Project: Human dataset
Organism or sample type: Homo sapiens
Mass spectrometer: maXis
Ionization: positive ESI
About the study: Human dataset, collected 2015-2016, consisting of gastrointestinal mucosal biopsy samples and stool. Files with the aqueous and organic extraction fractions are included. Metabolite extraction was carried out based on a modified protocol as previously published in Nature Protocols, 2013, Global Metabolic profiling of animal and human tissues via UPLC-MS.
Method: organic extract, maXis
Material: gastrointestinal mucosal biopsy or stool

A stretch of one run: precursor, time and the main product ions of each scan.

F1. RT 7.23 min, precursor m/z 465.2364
| m/z | Int. (%) |
| :--- | :--- |
| 159.9698 | 10 |
| 175.0117 | 6 |
| 227.1305 | 7 |
| 251.1137 | 6 |
| 254.1404 | 6 |
| 283.9682 | 6 |
| 294.3180 | 6 |
| 309.1212 | 7 |
| 339.1758 | 6 |
| 354.1228 | 7 |
| 357.8018 | 6 |
| 368.7773 | 6 |
| 393.1979 | 6 |
| 409.1717 | 25 |
| 410.1778 | 6 |
| 449.2279 | 6 |
| 463.2943 | 17 |
| 465.2348 | 100 |

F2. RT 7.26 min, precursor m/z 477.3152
| m/z | Int. (%) |
| :--- | :--- |
| 119.0854 | 18 |
| 142.9968 | 8 |
| 153.1249 | 9 |
| 176.1416 | 9 |
| 185.1118 | 11 |
| 200.8510 | 9 |
| 205.1216 | 10 |
| 292.9284 | 9 |
| 298.1327 | 9 |
| 306.9175 | 9 |
| 353.1996 | 9 |
| 374.1870 | 10 |
| 375.1180 | 10 |
| 376.9219 | 9 |
| 414.1229 | 10 |
| 428.0561 | 9 |
| 475.3323 | 13 |
| 477.3151 | 100 |

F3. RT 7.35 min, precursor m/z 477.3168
| m/z | Int. (%) |
| :--- | :--- |
| 111.0488 | 11 |
| 158.9622 | 10 |
| 179.1113 | 12 |
| 210.9327 | 10 |
| 224.1982 | 10 |
| 229.1631 | 11 |
| 251.0547 | 11 |
| 254.0770 | 10 |
| 267.8058 | 10 |
| 296.8674 | 10 |
| 327.8863 | 11 |
| 329.2266 | 12 |
| 362.1955 | 14 |
| 377.2113 | 11 |
| 402.2280 | 12 |
| 410.4459 | 11 |
| 475.2820 | 14 |
| 477.3182 | 100 |

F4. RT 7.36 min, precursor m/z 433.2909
| m/z | Int. (%) |
| :--- | :--- |
| 133.0661 | 12 |
| 159.9796 | 11 |
| 162.9162 | 11 |
| 163.0557 | 11 |
| 166.0415 | 14 |
| 171.0763 | 11 |
| 191.0419 | 12 |
| 199.0267 | 12 |
| 203.1873 | 12 |
| 208.0040 | 13 |
| 237.2309 | 11 |
| 312.2986 | 11 |
| 323.7671 | 11 |
| 333.2457 | 11 |
| 359.1942 | 11 |
| 418.7061 | 11 |
| 420.7708 | 13 |
| 433.2888 | 100 |

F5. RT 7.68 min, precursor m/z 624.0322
| m/z | Int. (%) |
| :--- | :--- |
| 331.9524 | 3 |
| 393.9682 | 3 |
| 413.9760 | 2 |
| 415.9714 | 2 |
| 455.9861 | 3 |
| 475.9929 | 3 |
| 477.9887 | 5 |
| 540.0041 | 14 |
| 558.0137 | 5 |
| 622.0280 | 100 |
| 624.0317 | 3 |

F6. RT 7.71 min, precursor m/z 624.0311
| m/z | Int. (%) |
| :--- | :--- |
| 393.9695 | 4 |
| 413.9752 | 2 |
| 415.9717 | 2 |
| 455.9850 | 3 |
| 475.9922 | 4 |
| 477.9868 | 6 |
| 540.0043 | 13 |
| 558.0159 | 5 |
| 622.0284 | 100 |
| 624.0330 | 3 |

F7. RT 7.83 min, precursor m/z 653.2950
| m/z | Int. (%) |
| :--- | :--- |
| 145.1010 | 26 |
| 184.0262 | 14 |
| 184.0717 | 74 |
| 336.1678 | 14 |
| 337.0235 | 37 |
| 393.0930 | 34 |
| 469.1195 | 15 |
| 523.1658 | 34 |
| 524.1742 | 16 |
| 541.1744 | 23 |
| 552.1887 | 15 |
| 579.2242 | 100 |
| 580.2327 | 25 |
| 597.2413 | 34 |
| 631.5040 | 13 |
| 635.2905 | 46 |
| 636.2879 | 31 |
| 653.3018 | 24 |

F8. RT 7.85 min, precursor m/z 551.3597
| m/z | Int. (%) |
| :--- | :--- |
| 127.9915 | 28 |
| 129.9715 | 33 |
| 141.9719 | 48 |
| 151.9912 | 25 |
| 159.9795 | 36 |
| 170.0024 | 91 |
| 173.9619 | 19 |
| 184.0170 | 100 |
| 188.0134 | 85 |
| 194.0738 | 20 |
| 198.0326 | 50 |
| 202.0296 | 49 |
| 282.1283 | 83 |
| 283.1361 | 62 |
| 284.1422 | 26 |
| 301.1426 | 76 |
| 319.1499 | 62 |
| 320.1573 | 21 |

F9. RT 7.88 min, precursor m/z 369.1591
| m/z | Int. (%) |
| :--- | :--- |
| 97.9657 | 61 |
| 130.9994 | 54 |
| 141.9572 | 100 |
| 142.0091 | 46 |
| 145.0159 | 34 |
| 150.9875 | 28 |
| 153.0187 | 30 |
| 154.9964 | 30 |
| 158.9951 | 28 |
| 170.9945 | 66 |
| 173.0092 | 39 |
| 174.9906 | 69 |
| 176.9850 | 33 |
| 177.9851 | 35 |
| 186.9794 | 57 |
| 188.0125 | 31 |
| 199.0039 | 32 |
| 303.1800 | 29 |

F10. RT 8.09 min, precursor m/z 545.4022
| m/z | Int. (%) |
| :--- | :--- |
| 124.0523 | 10 |
| 133.0959 | 11 |
| 148.9767 | 10 |
| 178.0938 | 10 |
| 199.1024 | 12 |
| 236.9524 | 10 |
| 257.1628 | 13 |
| 287.1968 | 11 |
| 292.1021 | 12 |
| 313.2633 | 19 |
| 321.2078 | 14 |
| 331.1325 | 15 |
| 361.0312 | 11 |
| 393.0952 | 10 |
| 428.1751 | 11 |
| 495.0002 | 13 |
| 519.2600 | 10 |
| 545.3984 | 100 |

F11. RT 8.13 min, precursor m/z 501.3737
| m/z | Int. (%) |
| :--- | :--- |
| 173.0972 | 10 |
| 191.0022 | 10 |
| 195.9679 | 12 |
| 209.0689 | 11 |
| 229.0758 | 13 |
| 239.0715 | 10 |
| 255.9402 | 11 |
| 276.9450 | 11 |
| 283.1320 | 13 |
| 294.9013 | 11 |
| 312.8729 | 12 |
| 315.9286 | 11 |
| 318.3535 | 12 |
| 330.2805 | 11 |
| 357.9897 | 10 |
| 363.6761 | 10 |
| 444.1864 | 10 |
| 501.3726 | 100 |

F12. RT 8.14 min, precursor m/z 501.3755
| m/z | Int. (%) |
| :--- | :--- |
| 110.1082 | 13 |
| 136.9276 | 10 |
| 151.1487 | 9 |
| 166.0877 | 9 |
| 171.0894 | 11 |
| 185.9944 | 10 |
| 225.1486 | 10 |
| 287.9654 | 9 |
| 297.9643 | 9 |
| 304.8003 | 10 |
| 310.1750 | 11 |
| 322.1954 | 10 |
| 395.9696 | 10 |
| 419.2189 | 10 |
| 424.7148 | 10 |
| 428.0477 | 9 |
| 482.6511 | 10 |
| 501.3741 | 100 |

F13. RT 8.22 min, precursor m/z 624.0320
| m/z | Int. (%) |
| :--- | :--- |
| 393.9689 | 5 |
| 413.9761 | 3 |
| 415.9714 | 3 |
| 455.9857 | 3 |
| 475.9929 | 3 |
| 477.9880 | 5 |
| 540.0052 | 15 |
| 541.0085 | 2 |
| 558.0152 | 4 |
| 622.0290 | 100 |
| 624.0323 | 3 |

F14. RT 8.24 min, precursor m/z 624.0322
| m/z | Int. (%) |
| :--- | :--- |
| 393.9690 | 4 |
| 413.9778 | 2 |
| 455.9848 | 3 |
| 475.9916 | 3 |
| 477.9873 | 5 |
| 540.0044 | 14 |
| 558.0134 | 5 |
| 622.0285 | 100 |
| 624.0317 | 2 |

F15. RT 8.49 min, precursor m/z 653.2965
| m/z | Int. (%) |
| :--- | :--- |
| 181.0245 | 85 |
| 210.1050 | 19 |
| 229.0395 | 17 |
| 229.0591 | 24 |
| 283.1073 | 26 |
| 313.1186 | 66 |
| 337.0255 | 17 |
| 337.3099 | 27 |
| 367.1631 | 20 |
| 369.1800 | 97 |
| 370.1899 | 22 |
| 475.1524 | 18 |
| 492.1653 | 20 |
| 497.8038 | 18 |
| 541.1852 | 29 |
| 597.2350 | 98 |
| 598.2363 | 33 |
| 653.2978 | 100 |

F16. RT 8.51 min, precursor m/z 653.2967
| m/z | Int. (%) |
| :--- | :--- |
| 181.0266 | 100 |
| 313.1213 | 56 |
| 314.1184 | 17 |
| 352.1635 | 13 |
| 362.0996 | 16 |
| 367.1643 | 33 |
| 369.1799 | 52 |
| 370.1815 | 17 |
| 405.7519 | 15 |
| 418.9464 | 14 |
| 475.1582 | 17 |
| 519.2513 | 14 |
| 533.2106 | 15 |
| 595.2240 | 16 |
| 597.2364 | 53 |
| 598.2356 | 18 |
| 599.2559 | 22 |
| 653.2965 | 57 |

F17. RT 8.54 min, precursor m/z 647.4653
| m/z | Int. (%) |
| :--- | :--- |
| 129.0679 | 10 |
| 131.0879 | 10 |
| 135.1124 | 10 |
| 151.0755 | 11 |
| 158.9648 | 12 |
| 211.1089 | 9 |
| 239.0470 | 17 |
| 314.0731 | 12 |
| 339.9413 | 12 |
| 344.9808 | 9 |
| 377.0106 | 13 |
| 407.0779 | 17 |
| 429.2372 | 9 |
| 443.1315 | 11 |
| 458.9319 | 11 |
| 595.2139 | 31 |
| 611.0769 | 10 |
| 647.4681 | 100 |

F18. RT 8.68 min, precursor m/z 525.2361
| m/z | Int. (%) |
| :--- | :--- |
| 107.0860 | 5 |
| 108.0901 | 5 |
| 157.9663 | 5 |
| 173.1339 | 5 |
| 225.0323 | 5 |
| 231.0388 | 5 |
| 246.9574 | 6 |
| 252.0942 | 5 |
| 321.8779 | 5 |
| 334.7424 | 5 |
| 347.7664 | 5 |
| 379.0342 | 6 |
| 389.0694 | 5 |
| 391.1692 | 10 |
| 400.8338 | 5 |
| 417.9054 | 5 |
| 434.0854 | 5 |
| 525.2352 | 100 |

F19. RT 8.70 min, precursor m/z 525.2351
| m/z | Int. (%) |
| :--- | :--- |
| 136.0775 | 6 |
| 151.9464 | 6 |
| 197.1355 | 5 |
| 199.0323 | 7 |
| 212.9061 | 7 |
| 275.0890 | 5 |
| 311.1033 | 5 |
| 323.1094 | 6 |
| 341.3242 | 6 |
| 361.1591 | 5 |
| 391.1625 | 11 |
| 394.0851 | 6 |
| 407.2665 | 5 |
| 409.7494 | 6 |
| 413.8233 | 6 |
| 476.3267 | 6 |
| 506.2745 | 6 |
| 525.2360 | 100 |

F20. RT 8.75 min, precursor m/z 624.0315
| m/z | Int. (%) |
| :--- | :--- |
| 331.9525 | 3 |
| 393.9712 | 4 |
| 413.9753 | 3 |
| 415.9709 | 2 |
| 455.9860 | 3 |
| 475.9936 | 3 |
| 477.9868 | 7 |
| 540.0052 | 13 |
| 541.0081 | 2 |
| 558.0162 | 5 |
| 622.0285 | 100 |
| 624.0327 | 3 |

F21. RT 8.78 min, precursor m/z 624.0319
| m/z | Int. (%) |
| :--- | :--- |
| 331.9525 | 2 |
| 393.9706 | 4 |
| 413.9755 | 2 |
| 415.9715 | 2 |
| 455.9870 | 3 |
| 475.9916 | 3 |
| 477.9886 | 5 |
| 540.0041 | 14 |
| 541.0048 | 2 |
| 558.0156 | 4 |
| 622.0284 | 100 |
| 624.0330 | 3 |

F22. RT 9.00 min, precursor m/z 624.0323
| m/z | Int. (%) |
| :--- | :--- |
| 331.9528 | 2 |
| 393.9696 | 3 |
| 413.9764 | 2 |
| 415.9713 | 2 |
| 455.9849 | 3 |
| 475.9926 | 3 |
| 477.9883 | 5 |
| 540.0052 | 11 |
| 558.0148 | 4 |
| 622.0289 | 100 |
| 624.0328 | 3 |

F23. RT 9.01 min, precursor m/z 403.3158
| m/z | Int. (%) |
| :--- | :--- |
| 98.9619 | 11 |
| 115.9657 | 16 |
| 117.9591 | 20 |
| 122.9689 | 7 |
| 129.9704 | 6 |
| 133.9691 | 11 |
| 160.9911 | 10 |
| 171.1363 | 12 |
| 177.9824 | 6 |
| 210.9153 | 10 |
| 268.9552 | 6 |
| 283.0148 | 6 |
| 296.9427 | 7 |
| 312.0085 | 8 |
| 322.3594 | 6 |
| 329.9464 | 7 |
| 329.9879 | 7 |
| 403.3160 | 100 |

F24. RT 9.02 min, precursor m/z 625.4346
| m/z | Int. (%) |
| :--- | :--- |
| 310.1564 | 2 |
| 329.9559 | 2 |
| 331.9514 | 3 |
| 393.9686 | 6 |
| 415.9719 | 3 |
| 455.9870 | 3 |
| 475.9897 | 4 |
| 477.9872 | 7 |
| 478.9855 | 2 |
| 540.0055 | 14 |
| 541.0080 | 4 |
| 558.0127 | 5 |
| 622.0277 | 100 |
| 623.0305 | 46 |

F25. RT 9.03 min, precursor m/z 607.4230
| m/z | Int. (%) |
| :--- | :--- |
| 109.9830 | 30 |
| 113.9751 | 35 |
| 127.9914 | 40 |
| 141.9701 | 36 |
| 142.0067 | 46 |
| 170.0009 | 79 |
| 173.9958 | 26 |
| 184.0186 | 92 |
| 188.0129 | 30 |
| 198.0325 | 58 |
| 202.0304 | 27 |
| 212.0487 | 29 |
| 310.1577 | 100 |
| 311.1624 | 83 |
| 312.1698 | 34 |
| 327.1566 | 41 |
| 329.1768 | 63 |
| 347.1894 | 81 |

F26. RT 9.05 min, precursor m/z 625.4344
| m/z | Int. (%) |
| :--- | :--- |
| 289.9430 | 2 |
| 331.9496 | 3 |
| 351.9589 | 3 |
| 393.9700 | 4 |
| 413.9756 | 3 |
| 415.9692 | 3 |
| 455.9870 | 4 |
| 475.9914 | 5 |
| 477.9871 | 7 |
| 540.0046 | 16 |
| 541.0057 | 5 |
| 558.0134 | 7 |
| 622.0273 | 100 |
| 623.0299 | 39 |

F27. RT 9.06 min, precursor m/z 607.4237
| m/z | Int. (%) |
| :--- | :--- |
| 109.9815 | 22 |
| 127.9892 | 37 |
| 129.9703 | 36 |
| 141.9709 | 33 |
| 142.0098 | 33 |
| 170.0012 | 66 |
| 173.9977 | 21 |
| 184.0179 | 58 |
| 188.0117 | 65 |
| 198.0322 | 25 |
| 254.0927 | 20 |
| 309.1525 | 24 |
| 310.1591 | 100 |
| 311.1660 | 51 |
| 312.1725 | 25 |
| 329.1747 | 54 |
| 347.1863 | 38 |
| 348.1931 | 21 |

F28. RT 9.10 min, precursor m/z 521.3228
| m/z | Int. (%) |
| :--- | :--- |
| 125.0573 | 4 |
| 181.0559 | 4 |
| 184.0727 | 6 |
| 196.0848 | 4 |
| 203.0231 | 4 |
| 205.0816 | 5 |
| 225.0354 | 5 |
| 299.9819 | 4 |
| 309.1537 | 4 |
| 381.2758 | 4 |
| 391.3239 | 4 |
| 402.0924 | 4 |
| 413.1283 | 5 |
| 441.1712 | 4 |
| 466.3111 | 4 |
| 473.2731 | 5 |
| 518.3878 | 7 |
| 521.3215 | 100 |

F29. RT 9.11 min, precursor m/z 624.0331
| m/z | Int. (%) |
| :--- | :--- |
| 331.9531 | 3 |
| 393.9699 | 3 |
| 413.9767 | 2 |
| 415.9716 | 2 |
| 455.9861 | 3 |
| 475.9926 | 3 |
| 477.9877 | 6 |
| 540.0048 | 13 |
| 541.0082 | 2 |
| 558.0154 | 5 |
| 622.0291 | 100 |
| 624.0344 | 3 |

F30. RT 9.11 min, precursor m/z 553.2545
| m/z | Int. (%) |
| :--- | :--- |
| 110.1040 | 7 |
| 119.0904 | 6 |
| 128.0042 | 7 |
| 159.0024 | 6 |
| 175.1484 | 6 |
| 177.0952 | 6 |
| 203.1760 | 7 |
| 297.1004 | 6 |
| 313.2108 | 7 |
| 331.2115 | 9 |
| 341.0380 | 6 |
| 352.9567 | 6 |
| 403.1933 | 6 |
| 419.1843 | 6 |
| 424.9771 | 6 |
| 450.7037 | 8 |
| 478.3403 | 11 |
| 553.2534 | 100 |

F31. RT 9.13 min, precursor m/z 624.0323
| m/z | Int. (%) |
| :--- | :--- |
| 331.9542 | 2 |
| 393.9696 | 4 |
| 413.9759 | 3 |
| 415.9720 | 2 |
| 455.9859 | 3 |
| 475.9917 | 4 |
| 477.9886 | 6 |
| 540.0048 | 13 |
| 558.0145 | 6 |
| 622.0289 | 100 |
| 624.0325 | 2 |

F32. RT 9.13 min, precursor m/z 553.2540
| m/z | Int. (%) |
| :--- | :--- |
| 119.0862 | 7 |
| 120.0927 | 7 |
| 124.9995 | 8 |
| 143.9086 | 7 |
| 159.0901 | 7 |
| 184.0720 | 10 |
| 189.0430 | 7 |
| 260.9605 | 7 |
| 301.0777 | 8 |
| 314.2081 | 7 |
| 342.2210 | 7 |
| 373.1762 | 7 |
| 419.1854 | 9 |
| 420.1759 | 8 |
| 444.0190 | 7 |
| 464.2830 | 7 |
| 524.3821 | 7 |
| 553.2528 | 100 |

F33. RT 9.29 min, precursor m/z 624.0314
| m/z | Int. (%) |
| :--- | :--- |
| 331.9533 | 3 |
| 393.9690 | 5 |
| 413.9751 | 3 |
| 415.9702 | 3 |
| 455.9854 | 3 |
| 475.9929 | 4 |
| 477.9884 | 6 |
| 540.0043 | 14 |
| 541.0073 | 2 |
| 558.0139 | 6 |
| 622.0289 | 100 |
| 624.0323 | 3 |

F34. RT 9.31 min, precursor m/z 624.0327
| m/z | Int. (%) |
| :--- | :--- |
| 331.9524 | 2 |
| 393.9698 | 3 |
| 413.9757 | 3 |
| 415.9698 | 2 |
| 455.9860 | 3 |
| 475.9937 | 3 |
| 477.9870 | 6 |
| 540.0046 | 13 |
| 541.0057 | 2 |
| 558.0153 | 4 |
| 622.0285 | 100 |
| 624.0286 | 2 |

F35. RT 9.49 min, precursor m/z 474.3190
| m/z | Int. (%) |
| :--- | :--- |
| 109.1026 | 15 |
| 123.0801 | 25 |
| 141.0923 | 37 |
| 169.1579 | 11 |
| 177.1322 | 11 |
| 181.1206 | 26 |
| 196.1444 | 50 |
| 197.1529 | 100 |
| 229.0578 | 12 |
| 261.1489 | 91 |
| 262.1550 | 43 |
| 265.2648 | 12 |
| 266.9737 | 13 |
| 283.3427 | 11 |
| 309.1641 | 12 |
| 347.9406 | 13 |
| 435.1587 | 12 |
| 471.3484 | 15 |

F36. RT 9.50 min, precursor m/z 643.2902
| m/z | Int. (%) |
| :--- | :--- |
| 143.0729 | 6 |
| 146.0483 | 6 |
| 181.0773 | 6 |
| 189.0540 | 6 |
| 192.9908 | 6 |
| 210.0819 | 6 |
| 228.9856 | 8 |
| 375.1642 | 8 |
| 376.1812 | 7 |
| 391.2021 | 6 |
| 392.2289 | 7 |
| 438.4907 | 7 |
| 439.3152 | 6 |
| 530.0599 | 6 |
| 562.3995 | 6 |
| 623.3032 | 7 |
| 640.4015 | 8 |
| 643.2906 | 100 |

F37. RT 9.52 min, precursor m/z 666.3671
| m/z | Int. (%) |
| :--- | :--- |
| 133.0639 | 11 |
| 180.1077 | 7 |
| 217.1091 | 7 |
| 226.0115 | 6 |
| 252.0817 | 7 |
| 270.0355 | 7 |
| 310.0211 | 6 |
| 312.1667 | 6 |
| 346.1817 | 7 |
| 388.2864 | 7 |
| 415.1570 | 7 |
| 477.9928 | 6 |
| 527.8838 | 6 |
| 540.0045 | 8 |
| 558.0148 | 10 |
| 621.3077 | 24 |
| 622.0272 | 100 |
| 623.0278 | 21 |

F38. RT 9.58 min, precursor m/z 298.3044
| m/z | Int. (%) |
| :--- | :--- |
| 97.0619 | 9 |
| 97.1011 | 11 |
| 115.9599 | 13 |
| 117.9586 | 9 |
| 121.9447 | 8 |
| 158.1521 | 8 |
| 164.0314 | 9 |
| 181.0285 | 8 |
| 194.8639 | 14 |
| 207.8813 | 8 |
| 210.8729 | 9 |
| 212.8906 | 10 |
| 213.9331 | 8 |
| 215.8842 | 16 |
| 222.1570 | 8 |
| 257.2428 | 11 |
| 295.8559 | 8 |
| 298.3041 | 100 |

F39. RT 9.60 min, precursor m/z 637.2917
| m/z | Int. (%) |
| :--- | :--- |
| 147.1131 | 12 |
| 163.0096 | 5 |
| 239.0395 | 5 |
| 283.1047 | 6 |
| 295.1050 | 5 |
| 337.0156 | 42 |
| 338.0202 | 6 |
| 393.0777 | 59 |
| 394.0811 | 8 |
| 469.1046 | 11 |
| 470.1102 | 7 |
| 525.1654 | 39 |
| 526.1711 | 6 |
| 581.2303 | 100 |
| 581.2943 | 5 |
| 582.2331 | 36 |
| 583.2358 | 8 |
| 637.2953 | 30 |

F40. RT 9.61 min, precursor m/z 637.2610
| m/z | Int. (%) |
| :--- | :--- |
| 147.1069 | 15 |
| 163.0075 | 3 |
| 189.1491 | 4 |
| 239.0320 | 5 |
| 295.0882 | 4 |
| 337.0002 | 33 |
| 338.0028 | 5 |
| 393.0586 | 41 |
| 394.0620 | 11 |
| 449.1176 | 3 |
| 469.0861 | 8 |
| 525.1437 | 45 |
| 526.1463 | 11 |
| 527.1481 | 3 |
| 581.2017 | 100 |
| 582.2048 | 33 |
| 583.2065 | 9 |
| 637.2594 | 41 |

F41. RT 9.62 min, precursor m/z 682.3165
| m/z | Int. (%) |
| :--- | :--- |
| 147.1014 | 14 |
| 239.0353 | 22 |
| 336.9991 | 43 |
| 338.0035 | 15 |
| 394.0585 | 28 |
| 469.0795 | 16 |
| 470.0777 | 28 |
| 525.1409 | 62 |
| 526.1453 | 24 |
| 581.2004 | 99 |
| 582.2084 | 100 |
| 583.2064 | 51 |
| 584.2139 | 15 |
| 637.2639 | 86 |
| 638.2618 | 78 |
| 639.2648 | 63 |
| 640.2621 | 16 |
| 641.2751 | 18 |

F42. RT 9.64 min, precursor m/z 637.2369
| m/z | Int. (%) |
| :--- | :--- |
| 147.1006 | 12 |
| 189.1428 | 2 |
| 239.0204 | 8 |
| 295.0784 | 2 |
| 336.9877 | 40 |
| 337.9899 | 5 |
| 393.0437 | 42 |
| 394.0464 | 7 |
| 469.0658 | 8 |
| 470.0687 | 2 |
| 525.1228 | 39 |
| 526.1265 | 11 |
| 527.1282 | 3 |
| 581.1801 | 100 |
| 582.1827 | 31 |
| 583.1842 | 5 |
| 637.2353 | 29 |

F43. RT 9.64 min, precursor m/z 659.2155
| m/z | Int. (%) |
| :--- | :--- |
| 239.0181 | 1 |
| 249.1192 | 1 |
| 336.9845 | 1 |
| 337.9884 | 1 |
| 391.1204 | 1 |
| 393.0403 | 2 |
| 525.1216 | 1 |
| 527.1306 | 1 |
| 581.1749 | 2 |
| 582.1824 | 2 |
| 583.1907 | 2 |
| 584.1894 | 1 |
| 637.2361 | 2 |
| 638.2343 | 1 |
| 639.2414 | 2 |
| 640.2480 | 1 |
| 641.2339 | 1 |
| 659.2150 | 100 |

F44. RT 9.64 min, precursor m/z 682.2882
| m/z | Int. (%) |
| :--- | :--- |
| 147.0977 | 7 |
| 239.0171 | 8 |
| 260.9657 | 6 |
| 336.9863 | 23 |
| 337.9890 | 16 |
| 393.0433 | 37 |
| 394.0447 | 25 |
| 470.0706 | 5 |
| 525.1212 | 37 |
| 526.1249 | 35 |
| 527.1339 | 7 |
| 581.1811 | 86 |
| 582.1821 | 100 |
| 583.1849 | 38 |
| 637.2355 | 58 |
| 638.2379 | 69 |
| 639.2413 | 36 |
| 640.2395 | 14 |

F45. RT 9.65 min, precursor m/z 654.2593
| m/z | Int. (%) |
| :--- | :--- |
| 147.1006 | 4 |
| 239.0197 | 3 |
| 336.9871 | 21 |
| 393.0442 | 28 |
| 394.0446 | 3 |
| 469.0639 | 5 |
| 470.0657 | 2 |
| 525.1227 | 25 |
| 526.1235 | 8 |
| 581.1794 | 100 |
| 582.1819 | 32 |
| 583.1842 | 9 |
| 637.2357 | 74 |
| 638.2395 | 24 |
| 639.2413 | 8 |

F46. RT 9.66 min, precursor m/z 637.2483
| m/z | Int. (%) |
| :--- | :--- |
| 147.1030 | 9 |
| 227.0270 | 2 |
| 239.0248 | 6 |
| 295.0797 | 3 |
| 336.9937 | 36 |
| 337.9964 | 5 |
| 393.0507 | 39 |
| 394.0525 | 7 |
| 469.0741 | 9 |
| 525.1317 | 38 |
| 526.1348 | 9 |
| 581.1898 | 100 |
| 582.1928 | 29 |
| 583.1948 | 6 |
| 637.2464 | 26 |

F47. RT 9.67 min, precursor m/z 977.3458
| m/z | Int. (%) |
| :--- | :--- |
| 393.0557 | 2 |
| 525.1392 | 2 |
| 581.1864 | 11 |
| 582.2023 | 3 |
| 637.2467 | 12 |
| 638.2507 | 7 |
| 659.2258 | 100 |
| 660.2283 | 34 |
| 661.2321 | 7 |
| 677.2347 | 3 |

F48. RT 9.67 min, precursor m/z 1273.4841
| m/z | Int. (%) |
| :--- | :--- |
| 111.1059 | 3 |
| 332.0921 | 3 |
| 393.0507 | 5 |
| 509.4319 | 4 |
| 525.1336 | 7 |
| 581.1877 | 38 |
| 582.1893 | 15 |
| 583.2001 | 11 |
| 637.2455 | 100 |
| 637.3698 | 3 |
| 638.2487 | 38 |
| 638.3742 | 3 |
| 639.2556 | 13 |
| 659.2195 | 11 |
| 660.2233 | 5 |
| 836.3706 | 4 |
| 847.4901 | 4 |
| 1118.3145 | 3 |

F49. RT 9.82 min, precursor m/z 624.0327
| m/z | Int. (%) |
| :--- | :--- |
| 331.9532 | 3 |
| 393.9713 | 4 |
| 413.9759 | 3 |
| 415.9720 | 3 |
| 455.9856 | 3 |
| 475.9934 | 4 |
| 477.9891 | 7 |
| 540.0046 | 15 |
| 541.0081 | 2 |
| 558.0150 | 5 |
| 622.0288 | 100 |
| 624.0308 | 3 |

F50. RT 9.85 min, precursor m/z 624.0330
| m/z | Int. (%) |
| :--- | :--- |
| 331.9524 | 2 |
| 393.9712 | 4 |
| 413.9757 | 3 |
| 455.9851 | 3 |
| 475.9932 | 3 |
| 477.9886 | 7 |
| 540.0048 | 14 |
| 558.0148 | 4 |
| 622.0289 | 100 |
| 624.0339 | 3 |

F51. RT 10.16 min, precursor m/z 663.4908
| m/z | Int. (%) |
| :--- | :--- |
| 113.9757 | 17 |
| 184.0173 | 20 |
| 198.0369 | 19 |
| 209.0821 | 15 |
| 240.0778 | 19 |
| 252.0778 | 18 |
| 254.0987 | 15 |
| 280.1220 | 17 |
| 338.1909 | 48 |
| 339.1974 | 22 |
| 357.2156 | 33 |
| 375.2194 | 39 |
| 376.2235 | 18 |
| 378.2341 | 14 |
| 540.0131 | 21 |
| 622.0333 | 100 |
| 640.4683 | 17 |
| 661.5003 | 15 |

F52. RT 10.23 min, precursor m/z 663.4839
| m/z | Int. (%) |
| :--- | :--- |
| 145.9665 | 11 |
| 149.9779 | 10 |
| 160.0215 | 11 |
| 170.0030 | 12 |
| 184.0132 | 16 |
| 184.0719 | 12 |
| 188.0155 | 12 |
| 190.0172 | 11 |
| 212.0496 | 11 |
| 213.0510 | 10 |
| 216.0499 | 10 |
| 219.0933 | 10 |
| 321.2148 | 12 |
| 338.1935 | 19 |
| 396.0683 | 12 |
| 398.0963 | 10 |
| 477.9914 | 11 |
| 622.0292 | 100 |

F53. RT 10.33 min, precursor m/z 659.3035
| m/z | Int. (%) |
| :--- | :--- |
| 142.0007 | 7 |
| 159.9742 | 6 |
| 226.0944 | 6 |
| 274.0929 | 5 |
| 301.1033 | 6 |
| 301.1902 | 6 |
| 308.9348 | 5 |
| 314.1378 | 5 |
| 315.9371 | 7 |
| 336.1772 | 6 |
| 359.2816 | 6 |
| 430.1556 | 5 |
| 436.8684 | 5 |
| 525.1953 | 6 |
| 543.3011 | 5 |
| 644.5239 | 7 |
| 657.4704 | 7 |
| 659.3011 | 100 |

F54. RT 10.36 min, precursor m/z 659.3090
| m/z | Int. (%) |
| :--- | :--- |
| 101.0580 | 9 |
| 113.9732 | 8 |
| 129.9908 | 9 |
| 133.9755 | 8 |
| 147.0780 | 10 |
| 190.9108 | 8 |
| 343.2046 | 8 |
| 369.1828 | 8 |
| 413.0762 | 8 |
| 428.0933 | 9 |
| 439.8364 | 8 |
| 452.2877 | 8 |
| 455.8074 | 9 |
| 521.0141 | 8 |
| 531.8730 | 9 |
| 549.9202 | 11 |
| 588.6382 | 8 |
| 659.3076 | 100 |

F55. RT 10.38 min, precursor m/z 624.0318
| m/z | Int. (%) |
| :--- | :--- |
| 331.9528 | 2 |
| 393.9696 | 4 |
| 413.9751 | 3 |
| 455.9863 | 3 |
| 475.9940 | 4 |
| 477.9879 | 7 |
| 540.0052 | 12 |
| 541.0082 | 2 |
| 558.0143 | 5 |
| 622.0290 | 100 |
| 624.0316 | 3 |

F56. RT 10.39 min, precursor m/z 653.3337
| m/z | Int. (%) |
| :--- | :--- |
| 161.0344 | 8 |
| 215.1394 | 6 |
| 227.0814 | 5 |
| 249.1018 | 4 |
| 255.0841 | 6 |
| 281.1276 | 5 |
| 297.1217 | 5 |
| 311.1433 | 10 |
| 337.1902 | 8 |
| 349.1912 | 5 |
| 354.2013 | 4 |
| 367.1996 | 8 |
| 385.2137 | 5 |
| 447.1673 | 8 |
| 597.2714 | 20 |
| 598.2731 | 8 |
| 621.3030 | 5 |
| 653.3333 | 100 |

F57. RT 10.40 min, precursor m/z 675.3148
| m/z | Int. (%) |
| :--- | :--- |
| 159.9814 | 6 |
| 184.0099 | 6 |
| 184.0732 | 6 |
| 212.0523 | 6 |
| 230.9932 | 7 |
| 235.1415 | 6 |
| 263.1485 | 6 |
| 264.1555 | 6 |
| 294.8979 | 6 |
| 337.1871 | 6 |
| 348.2039 | 6 |
| 408.1215 | 6 |
| 415.6815 | 6 |
| 442.0817 | 6 |
| 591.9909 | 7 |
| 619.2492 | 7 |
| 643.2873 | 7 |
| 675.3197 | 100 |

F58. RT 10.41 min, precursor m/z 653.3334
| m/z | Int. (%) |
| :--- | :--- |
| 142.1376 | 4 |
| 161.0342 | 6 |
| 205.1926 | 4 |
| 227.0855 | 4 |
| 253.2000 | 4 |
| 255.0773 | 7 |
| 281.1273 | 5 |
| 283.1443 | 5 |
| 293.1299 | 4 |
| 311.1377 | 6 |
| 335.0461 | 4 |
| 367.2020 | 11 |
| 386.3772 | 4 |
| 508.0472 | 4 |
| 541.2038 | 7 |
| 597.2706 | 10 |
| 598.2755 | 5 |
| 653.3346 | 100 |

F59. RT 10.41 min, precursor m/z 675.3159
| m/z | Int. (%) |
| :--- | :--- |
| 133.0890 | 10 |
| 141.9670 | 8 |
| 149.1077 | 8 |
| 161.0971 | 8 |
| 184.8900 | 8 |
| 204.0780 | 11 |
| 248.1145 | 9 |
| 310.1605 | 16 |
| 311.1628 | 12 |
| 325.0023 | 9 |
| 338.1824 | 15 |
| 366.2050 | 9 |
| 366.8025 | 10 |
| 367.1967 | 10 |
| 407.2055 | 12 |
| 467.6855 | 9 |
| 620.2502 | 9 |
| 675.3160 | 100 |

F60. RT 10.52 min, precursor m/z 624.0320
| m/z | Int. (%) |
| :--- | :--- |
| 331.9535 | 2 |
| 393.9689 | 4 |
| 413.9762 | 3 |
| 455.9856 | 3 |
| 475.9919 | 3 |
| 477.9880 | 6 |
| 540.0059 | 12 |
| 541.0089 | 2 |
| 558.0164 | 5 |
| 622.0291 | 100 |
| 624.0325 | 3 |

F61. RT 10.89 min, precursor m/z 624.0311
| m/z | Int. (%) |
| :--- | :--- |
| 331.9534 | 2 |
| 393.9701 | 5 |
| 413.9757 | 2 |
| 415.9704 | 2 |
| 455.9857 | 4 |
| 475.9919 | 4 |
| 477.9884 | 6 |
| 540.0048 | 13 |
| 558.0154 | 5 |
| 622.0283 | 100 |
| 624.0320 | 3 |

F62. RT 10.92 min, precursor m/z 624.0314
| m/z | Int. (%) |
| :--- | :--- |
| 393.9705 | 4 |
| 413.9753 | 2 |
| 415.9694 | 2 |
| 455.9854 | 4 |
| 475.9923 | 5 |
| 477.9882 | 7 |
| 540.0051 | 14 |
| 541.0055 | 2 |
| 558.0162 | 5 |
| 622.0288 | 100 |
| 624.0319 | 4 |

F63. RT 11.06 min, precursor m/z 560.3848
| m/z | Int. (%) |
| :--- | :--- |
| 140.0692 | 10 |
| 184.8888 | 16 |
| 233.8935 | 10 |
| 283.1220 | 11 |
| 291.0735 | 13 |
| 305.8528 | 9 |
| 347.1389 | 46 |
| 403.2046 | 100 |
| 404.2035 | 19 |
| 404.3077 | 11 |
| 411.7155 | 10 |
| 459.2654 | 44 |
| 460.2671 | 40 |
| 469.7643 | 9 |
| 480.0869 | 9 |
| 515.3250 | 54 |
| 515.7694 | 10 |
| 516.3372 | 21 |

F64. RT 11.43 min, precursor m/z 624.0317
| m/z | Int. (%) |
| :--- | :--- |
| 351.9600 | 2 |
| 393.9683 | 4 |
| 413.9760 | 3 |
| 415.9700 | 2 |
| 455.9861 | 3 |
| 475.9916 | 4 |
| 477.9890 | 5 |
| 540.0053 | 14 |
| 558.0154 | 5 |
| 622.0287 | 100 |
| 624.0322 | 3 |

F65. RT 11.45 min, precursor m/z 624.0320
| m/z | Int. (%) |
| :--- | :--- |
| 289.9434 | 2 |
| 393.9694 | 5 |
| 413.9762 | 3 |
| 415.9718 | 2 |
| 455.9861 | 4 |
| 475.9908 | 4 |
| 477.9885 | 6 |
| 540.0042 | 14 |
| 541.0063 | 2 |
| 558.0155 | 4 |
| 622.0289 | 100 |
| 624.0330 | 3 |

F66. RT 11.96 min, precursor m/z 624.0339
| m/z | Int. (%) |
| :--- | :--- |
| 289.9434 | 2 |
| 393.9692 | 5 |
| 413.9769 | 2 |
| 455.9878 | 4 |
| 475.9930 | 3 |
| 477.9894 | 7 |
| 540.0046 | 15 |
| 541.0073 | 2 |
| 558.0163 | 5 |
| 622.0289 | 100 |
| 624.0352 | 3 |

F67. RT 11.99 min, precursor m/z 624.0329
| m/z | Int. (%) |
| :--- | :--- |
| 393.9699 | 4 |
| 455.9872 | 3 |
| 475.9925 | 4 |
| 477.9882 | 6 |
| 540.0052 | 14 |
| 558.0151 | 5 |
| 622.0289 | 100 |
| 624.0327 | 3 |

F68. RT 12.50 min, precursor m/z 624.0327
| m/z | Int. (%) |
| :--- | :--- |
| 331.9535 | 2 |
| 393.9706 | 4 |
| 413.9754 | 2 |
| 415.9702 | 2 |
| 455.9865 | 4 |
| 475.9927 | 4 |
| 477.9888 | 7 |
| 540.0048 | 14 |
| 558.0157 | 5 |
| 622.0289 | 100 |
| 624.0335 | 3 |

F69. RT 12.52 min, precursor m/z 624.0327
| m/z | Int. (%) |
| :--- | :--- |
| 393.9700 | 4 |
| 413.9787 | 2 |
| 415.9722 | 3 |
| 455.9870 | 4 |
| 475.9935 | 4 |
| 477.9897 | 6 |
| 540.0060 | 13 |
| 541.0082 | 2 |
| 558.0147 | 4 |
| 622.0299 | 100 |
| 624.0325 | 3 |

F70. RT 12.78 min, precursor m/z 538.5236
| m/z | Int. (%) |
| :--- | :--- |
| 91.0588 | 2 |
| 109.1048 | 2 |
| 184.8867 | 2 |
| 211.2076 | 2 |
| 236.2382 | 3 |
| 252.2705 | 17 |
| 253.2780 | 2 |
| 264.2721 | 100 |
| 265.2751 | 23 |
| 266.2800 | 2 |
| 282.2835 | 22 |
| 283.2878 | 4 |
| 284.2902 | 2 |
| 520.5113 | 4 |
| 521.5128 | 2 |
| 535.3300 | 2 |

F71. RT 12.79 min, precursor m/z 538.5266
| m/z | Int. (%) |
| :--- | :--- |
| 123.1243 | 2 |
| 236.2401 | 4 |
| 252.2738 | 11 |
| 253.2748 | 3 |
| 256.2648 | 2 |
| 264.2728 | 100 |
| 265.2750 | 22 |
| 282.2837 | 20 |
| 283.2869 | 4 |
| 327.2327 | 2 |
| 502.4980 | 3 |
| 520.5180 | 4 |

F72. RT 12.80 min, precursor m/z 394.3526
| m/z | Int. (%) |
| :--- | :--- |
| 104.0612 | 9 |
| 106.0636 | 11 |
| 126.9674 | 11 |
| 134.0980 | 26 |
| 135.0664 | 10 |
| 150.0294 | 13 |
| 167.0425 | 12 |
| 174.9965 | 11 |
| 185.0205 | 9 |
| 191.0030 | 12 |
| 206.1315 | 11 |
| 249.1911 | 15 |
| 270.1384 | 11 |
| 303.2304 | 16 |
| 306.1261 | 10 |
| 335.3090 | 10 |
| 350.2869 | 10 |
| 394.3528 | 100 |

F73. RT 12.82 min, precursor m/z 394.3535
| m/z | Int. (%) |
| :--- | :--- |
| 119.0755 | 9 |
| 134.0993 | 19 |
| 149.0233 | 9 |
| 158.9632 | 18 |
| 169.1250 | 9 |
| 170.9952 | 10 |
| 172.1344 | 11 |
| 175.0124 | 9 |
| 175.0782 | 8 |
| 189.0139 | 9 |
| 200.9985 | 9 |
| 219.9106 | 8 |
| 232.0775 | 9 |
| 253.9330 | 10 |
| 278.2553 | 11 |
| 286.8624 | 9 |
| 323.2658 | 8 |
| 394.3522 | 100 |

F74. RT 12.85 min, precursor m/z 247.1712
| m/z | Int. (%) |
| :--- | :--- |
| 107.0617 | 25 |
| 119.9798 | 9 |
| 123.0915 | 9 |
| 124.0904 | 100 |
| 125.0911 | 13 |
| 133.9762 | 8 |
| 136.0666 | 10 |
| 148.0895 | 20 |
| 148.1108 | 11 |
| 164.1118 | 10 |
| 165.1166 | 27 |
| 165.1422 | 14 |
| 166.1194 | 10 |
| 176.1427 | 11 |
| 190.9925 | 9 |
| 202.0994 | 8 |
| 207.1550 | 10 |
| 212.8788 | 9 |
